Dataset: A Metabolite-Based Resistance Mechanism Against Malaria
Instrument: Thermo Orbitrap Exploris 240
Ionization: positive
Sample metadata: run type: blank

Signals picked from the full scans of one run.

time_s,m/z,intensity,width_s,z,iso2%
503,251.8441,1.3e4,5,-,-
503,249.8469,1.2e4,6,-,-
503,160.1077,1.2e4,15,-,-
504,329.7293,6.0e4,6,-,-
504,233.9127,5.7e4,8,-,-
504,268.7761,4.2e4,6,-,-
504,308.8033,4.2e4,6,-,-
504,252.8419,4.1e4,7,-,-
504,122.0809,4.0e4,25,-,-
504,177.9512,4.0e4,9,-,-
504,218.9778,3.1e4,10,-,-
504,208.8205,2.6e4,6,-,-
504,271.7709,2.4e4,6,-,-
504,98.9186,2.1e4,8,-,-
504,342.7084,2.1e4,6,-,-
504,344.7051,1.8e4,5,-,-
504,178.9490,1.8e4,9,-,-
504,213.8123,1.6e4,5,-,-
504,402.6634,1.5e4,5,-,-
504,140.9032,1.5e4,4,-,-
504,461.6201,1.4e4,4,-,-
504,150.1121,1.4e4,18,-,-
504,460.6221,1.3e4,5,-,-
504,173.1362,1.3e4,11,-,-
504,457.6018,1.2e4,6,-,-
504,155.1063,1.2e4,8,-,-
504,217.9785,1.1e4,6,-,-
504,112.0503,1.1e4,36,-,-
505,269.7739,5.7e4,7,-,-
505,96.9215,5.6e4,9,-,-
505,326.7344,5.5e4,6,-,-
505,250.8448,5.1e4,6,-,-
505,385.6909,5.0e4,6,-,-
505,310.8003,4.8e4,6,-,-
505,325.7353,4.8e4,6,-,-
505,328.7310,4.3e4,6,-,-
505,196.8646,4.3e4,6,-,-
505,209.8183,4.1e4,7,-,-
505,211.8153,4.1e4,7,-,-
505,267.7768,4.1e4,6,-,-
505,386.6895,3.7e4,6,-,-
505,176.9516,3.4e4,10,-,-
505,384.6929,3.4e4,6,-,-
505,443.6492,3.4e4,5,-,-
505,324.7374,3.1e4,6,-,-
505,256.8202,2.7e4,5,-,-
505,383.6938,2.6e4,6,-,-
505,138.9062,2.6e4,5,-,-
505,270.7725,2.5e4,6,-,-
505,442.6513,2.4e4,5,-,-
505,401.6648,2.3e4,6,-,-
505,254.8232,2.2e4,5,-,-
505,312.7974,2.1e4,6,-,-
505,133.1050,2.1e4,153,-,-
505,380.7143,2.1e4,6,-,-
505,210.8177,2.0e4,7,-,-
505,262.0732,2.0e4,6,-,-
505,389.6849,2.0e4,4,-,-
505,446.6448,1.9e4,5,-,-
505,309.8022,1.9e4,6,-,-
505,331.7266,1.9e4,6,-,-
505,382.6960,1.8e4,5,-,-
505,330.7276,1.8e4,5,-,-
505,403.6618,1.7e4,6,-,-
505,95.0601,1.7e4,379,-,-
505,400.6667,1.7e4,5,-,-
505,349.1826,1.6e4,10,-,-
505,254.8389,1.5e4,5,-,-
505,441.6522,1.4e4,4,-,-
505,311.7988,1.4e4,6,-,-
505,459.6235,1.4e4,4,-,-
505,307.8054,1.4e4,6,-,-
505,319.1356,1.3e4,6,-,-
505,260.1258,1.1e4,9,-,-
505,276.1952,1.1e4,20,-,-
505,183.1124,1.1e4,11,-,-
505,245.0990,1.0e4,6,-,-
506,198.8617,4.3e4,6,-,-
506,387.6879,4.1e4,6,-,-
506,275.1096,2.9e4,9,-,-
506,445.6463,2.9e4,6,-,-
506,444.6481,2.4e4,5,-,-
506,312.7817,2.1e4,5,-,-
506,501.6076,1.5e4,4,-,-
506,561.5634,1.4e4,5,-,-
506,458.6001,1.2e4,6,-,-
506,275.1458,9.5e3,6,-,-
507,314.7788,3.7e4,5,-,-
507,316.7758,2.3e4,5,-,-
507,84.0635,1.3e4,69,-,-
507,208.8905,3.6e4,6,-,-
507,202.9150,2.0e4,40,-,-
507,399.3071,1.6e4,12,-,-
507,345.1876,1.1e4,13,-,-
508,331.2084,5.1e4,16,-,-
508,206.8934,4.9e4,6,-,-
508,287.8343,3.3e4,5,-,-
508,286.8364,2.4e4,6,-,-
508,356.8202,1.6e4,6,-,-
508,288.8332,1.3e4,10,-,-
508,243.1198,1.3e4,7,-,-
508,284.1698,1.0e4,48,-,-
509,139.0475,6.2e4,8,-,-
509,305.1561,5.3e4,14,-,-
509,410.8552,5.1e4,5,-,-
509,342.8679,5.0e4,6,-,-
509,393.2966,4.8e4,7,-,-
509,296.8653,4.6e4,10,-,-
509,195.1099,4.5e4,7,-,-
509,232.8961,4.1e4,10,-,-
509,341.2655,4.0e4,9,-,-
509,478.8426,3.4e4,5,-,-
509,432.8397,3.4e4,6,-,-
509,412.8523,3.1e4,4,-,-
509,344.8650,3.1e4,5,-,-
509,298.8614,2.6e4,9,-,-
509,400.8265,2.6e4,4,-,-
509,140.0679,2.6e4,6,-,-
509,389.2500,2.5e4,16,-,-
509,299.8601,2.5e4,9,-,-
509,248.0898,2.4e4,5,-,-
509,185.1838,2.3e4,215,-,-
509,470.8106,2.2e4,8,-,-
509,257.1353,2.1e4,15,-,-
509,355.8215,1.9e4,7,-,-
509,295.1509,1.7e4,6,-,-
509,423.8087,1.7e4,7,-,-
509,491.7962,1.6e4,6,-,-
509,369.2966,1.6e4,17,-,-
509,429.3176,1.5e4,15,-,-
509,443.3330,1.5e4,14,-,-
509,385.2915,1.5e4,12,-,-
509,171.0624,1.2e4,6,-,-
509,457.3489,1.2e4,10,-,-
509,329.1563,9.8e3,7,-,-
510,284.9095,5.4e4,7,-,-
510,182.0896,5.0e4,6,-,-
510,556.8585,5.0e4,5,-,-
510,354.8937,3.8e4,5,-,-
510,501.8248,3.8e4,6,-,-
510,364.8525,3.1e4,7,-,-
510,546.8296,2.9e4,5,-,-
510,105.0420,2.9e4,11,-,-
510,500.8271,2.8e4,6,-,-
510,349.8912,2.7e4,6,-,-
510,259.1422,2.6e4,6,-,-
510,262.1336,2.5e4,13,-,-
510,355.2810,2.4e4,13,-,-
510,201.1092,2.4e4,18,-,-
510,480.8391,2.3e4,5,-,-
510,167.0790,2.2e4,11,-,-
510,187.0936,2.1e4,12,-,-
510,266.1511,2.0e4,8,-,-
510,637.7989,1.9e4,4,-,-
510,309.0621,1.9e4,6,-,-
510,366.8487,1.8e4,6,-,-
510,417.8785,1.8e4,4,-,-
510,309.1405,1.8e4,6,-,-
510,444.8633,1.7e4,5,-,-
510,215.0885,1.7e4,19,-,-
510,220.9340,1.7e4,10,-,-
510,243.9413,1.6e4,18,-,-
510,156.1128,1.6e4,17,-,-
510,315.1771,1.5e4,15,-,-
510,514.8739,1.5e4,4,-,-
510,249.1092,1.4e4,10,-,-
510,171.1852,1.3e4,99,-,-
510,106.9503,1.2e4,5,-,-
510,327.1406,1.1e4,4,-,-
511,442.8686,6.1e4,5,-,-
511,238.9068,5.6e4,8,-,-
511,566.8872,5.3e4,4,-,-
511,511.8534,4.9e4,6,-,-
511,433.8374,4.8e4,6,1,36
511,510.8557,4.5e4,4,-,-
511,308.8896,4.1e4,8,-,-
511,422.8811,3.9e4,5,-,-
511,579.8406,3.9e4,5,-,-
511,569.8121,3.3e4,6,-,-
511,425.2865,3.2e4,11,-,-
511,378.8995,3.0e4,5,-,-
511,376.8767,2.7e4,6,-,-
511,446.8867,2.7e4,5,-,-
511,89.1070,2.6e4,72,-,-
511,578.8428,2.5e4,4,-,-
511,568.8140,2.4e4,5,-,-
511,647.8278,2.3e4,4,-,-
511,181.0943,2.1e4,9,-,-
511,119.1176,2.0e4,46,-,-
511,286.9066,2.0e4,6,-,-
511,459.8403,2.0e4,9,-,-
511,436.8581,1.8e4,5,-,-
511,289.1614,1.6e4,11,-,-
511,457.2763,1.3e4,8,-,-
511,259.1510,1.3e4,13,-,-
511,201.0729,1.3e4,6,-,-
511,409.2704,1.0e4,8,-,-
512,365.8503,4.3e4,7,-,-
512,160.1805,3.5e4,7,-,-
512,158.1648,2.7e4,135,-,-
512,310.9121,2.7e4,6,-,-
512,455.8221,2.5e4,9,-,-
512,240.9022,2.3e4,8,-,-
512,210.0886,2.3e4,7,-,-
512,368.8707,1.9e4,6,-,-
512,288.9213,1.8e4,7,-,-
512,523.8095,1.7e4,7,-,-
512,129.1383,1.7e4,39,-,-
512,211.9459,1.5e4,5,-,-
512,367.8474,1.5e4,6,-,-
512,592.7943,1.4e4,4,-,-
512,317.1928,1.3e4,19,-,-
512,243.2789,1.2e4,6,-,-
512,311.1458,1.2e4,6,-,-
513,189.0519,3.0e4,46,-,-
513,391.8530,2.3e4,8,-,-
513,231.1198,1.7e4,20,-,-
513,369.2224,1.4e4,8,-,-
513,524.8072,1.4e4,6,-,-
513,513.7811,1.3e4,7,-,-
513,254.2666,1.0e4,12,-,-
513,433.2827,1.0e4,9,-,-
514,456.8199,2.1e4,10,-,-
514,137.0455,1.6e4,187,-,-
514,363.3097,1.4e4,85,-,-
514,386.8372,1.3e4,29,-,-
514,446.7912,1.1e4,9,-,-
515,322.8679,2.1e4,82,-,-
515,388.8326,1.5e4,96,-,-
516,295.2109,1.3e4,59,-,-
516,100.9667,1.1e4,10,-,-
516,557.4440,1.0e4,16,-,-
517,277.1042,4.7e4,121,-,-
517,74.0981,1.7e4,9,-,-
517,109.0757,1.5e4,473,-,-
518,183.0197,1.1e4,6,-,-
518,370.2792,9.8e3,8,-,-
519,233.0781,4.1e4,89,-,-
519,360.8741,2.9e4,101,-,-
519,332.9155,1.5e4,295,-,-
519,133.0856,1.2e4,413,-,-
519,378.8041,1.0e4,15,-,-
520,257.2218,1.4e4,315,-,-
520,182.9847,1.3e4,19,-,-
520,144.1016,1.2e4,54,-,-
520,227.1750,1.1e4,9,-,-
520,198.1484,1.1e4,5,-,-
520,223.1535,1.2e4,19,-,-
521,186.1121,1.0e4,7,-,-
521,377.3254,9.9e3,11,-,-
522,377.8061,1.4e4,65,-,-
523,114.1104,2.7e4,252,-,-
523,202.9982,1.2e4,17,-,-
524,387.8349,2.5e4,77,-,-
524,337.3136,1.3e4,26,-,-
524,389.2570,1.1e4,20,-,-
524,230.1745,1.0e4,22,-,-
525,161.9830,1.4e4,24,-,-
525,215.9828,1.2e4,94,-,-
525,402.2326,1.2e4,26,-,-
525,471.7960,1.0e4,13,-,-
525,177.1130,9.8e3,9,-,-
526,145.1332,2.6e4,246,-,-
526,144.0652,1.4e4,206,-,-
526,436.3987,1.3e4,118,-,-
527,321.1303,1.5e4,71,-,-
527,176.9520,1.3e4,15,-,-
527,172.1692,1.3e4,34,-,-
528,62.0599,1.6e4,79,-,-
528,98.0597,1.5e4,102,-,-
528,318.2270,1.2e4,10,-,-
528,252.1882,1.1e4,14,-,-
529,70.0650,5.5e4,725,-,-
529,140.1260,2.4e4,191,-,-
529,312.8391,1.4e4,76,-,-
529,332.3426,1.3e4,20,-,-
529,316.2112,1.3e4,16,-,-
531,202.9982,1.3e4,28,-,-
531,351.8432,1.8e4,15,-,-
531,183.0197,1.2e4,7,-,-
531,285.2095,1.1e4,41,-,-
531,112.0884,1.0e4,10,-,-
532,162.9066,2.3e4,93,-,-
532,100.9667,1.2e4,17,-,-
532,185.9774,1.2e4,6,-,-
532,480.3338,1.1e4,30,-,-
532,342.3108,1.1e4,13,-,-
532,163.1226,1.1e4,26,-,-
533,177.9512,1.6e4,164,-,-
534,198.1484,1.2e4,54,-,-
534,384.3102,1.1e4,7,-,-
535,141.1383,2.8e4,199,-,-
535,186.1960,1.6e4,139,-,-
535,158.9632,1.5e4,7,-,-
535,270.1906,1.2e4,12,-,-
535,120.0805,1.1e4,23,-,-
536,168.1572,1.1e4,29,-,-
536,454.3730,1.1e4,23,-,-
536,142.1223,9.9e3,38,-,-
537,446.7913,1.5e4,9,-,-
537,332.3428,1.3e4,25,-,-
537,176.9520,1.0e4,22,-,-
537,275.1095,1.0e4,6,-,-
537,354.2479,9.9e3,26,-,-
538,410.3467,9.8e3,8,-,-
540,285.9080,1.7e4,227,-,-
540,71.0602,1.0e4,13,-,-
540,174.1121,9.9e3,11,-,-
541,112.0503,1.2e4,34,-,-
541,267.1796,1.1e4,46,-,-
541,146.1172,1.1e4,58,-,-
541,608.3839,1.1e4,25,-,-
542,616.1751,1.5e4,169,-,-
542,96.0805,1.2e4,61,-,-
542,324.2373,1.2e4,27,-,-
542,389.2500,1.2e4,21,-,-
542,270.1542,1.1e4,10,-,-
543,143.1540,6.1e4,252,-,-
543,365.3447,1.6e4,119,-,-
543,217.9687,1.3e4,7,-,-
543,218.9665,1.1e4,7,-,-
543,112.0884,9.7e3,11,-,-
543,707.4892,2.2e4,52,-,-
543,224.1277,1.7e4,388,-,-
543,270.1905,1.1e4,22,-,-
544,111.0897,1.7e4,11,-,-
544,73.0840,1.2e4,42,-,-
544,211.9460,1.0e4,24,-,-
545,89.0788,1.5e4,36,-,-
545,352.2321,1.3e4,18,-,-
545,146.1536,1.1e4,40,-,-
546,290.1956,9.5e3,10,-,-
547,210.1121,3.2e4,50,-,-
547,106.0860,1.3e4,97,-,-
547,276.1951,1.0e4,12,-,-
547,314.2682,9.8e3,8,-,-
548,98.0962,3.0e4,222,-,-
548,158.9626,1.3e4,14,-,-
548,266.1511,1.2e4,15,-,-
548,342.3107,1.1e4,20,-,-
548,187.1072,1.1e4,26,-,-
549,181.1695,1.4e4,43,-,-
549,233.1854,1.3e4,22,-,-
549,658.5085,1.2e4,13,-,-
549,443.8666,1.1e4,6,-,-
549,330.2632,1.1e4,7,-,-
549,161.9830,1.0e4,9,-,-
550,332.3174,1.2e4,25,-,-
551,502.3470,1.5e4,38,-,-
551,157.1696,1.1e4,65,-,-
551,103.1308,9.5e3,6,-,-
552,168.0424,3.8e4,10,-,-
552,248.9834,1.9e4,11,-,-
552,226.0038,1.7e4,9,-,-
553,156.1492,5.2e4,214,-,-
553,388.3161,3.4e4,74,-,-
553,106.0681,1.9e4,9,-,-
553,184.0164,1.7e4,10,-,-
553,123.0753,1.6e4,10,-,-
553,247.9855,1.2e4,8,-,-
553,197.1756,1.0e4,11,-,-
553,230.1745,9.8e3,6,-,-
554,77.0699,2.6e4,14,-,-
554,254.2667,1.2e4,8,-,-
554,100.9667,1.1e4,12,-,-
555,159.1488,5.6e4,279,-,-
555,332.3202,1.7e4,8,-,-
555,332.3430,1.3e4,16,-,-
555,628.4979,1.1e4,46,-,-
555,337.3134,1.0e4,17,-,-
555,192.9758,3.3e4,262,-,-
555,127.1227,1.4e4,72,-,-
555,172.1692,1.3e4,26,-,-
555,199.9876,1.0e4,47,-,-
555,308.2789,1.0e4,14,-,-
555,445.7934,9.9e3,22,-,-
556,158.9636,1.9e4,13,-,-
556,183.1488,1.6e4,282,-,-
557,330.2268,1.1e4,9,-,-
558,318.2268,1.5e4,110,-,-
558,280.2628,1.1e4,13,-,-
558,290.1955,1.1e4,7,-,-
558,377.3255,9.8e3,10,-,-
559,288.1799,1.2e4,23,-,-
559,262.1336,1.0e4,27,-,-
560,313.8370,2.1e4,78,-,-
560,464.3570,1.3e4,162,-,-
561,456.8199,1.6e4,38,-,-
561,112.0502,1.3e4,34,-,-
561,211.9459,9.5e3,20,-,-
562,210.1960,4.9e4,244,-,-
562,202.9982,1.4e4,51,-,-
562,185.9775,1.2e4,29,-,-
563,323.8658,3.2e4,45,-,-
563,252.1436,1.6e4,38,-,-
563,195.1099,1.2e4,50,-,-
563,215.0885,1.0e4,30,-,-
564,120.0805,1.3e4,14,-,-
564,266.1511,1.2e4,14,-,-
564,386.8371,1.1e4,21,-,-
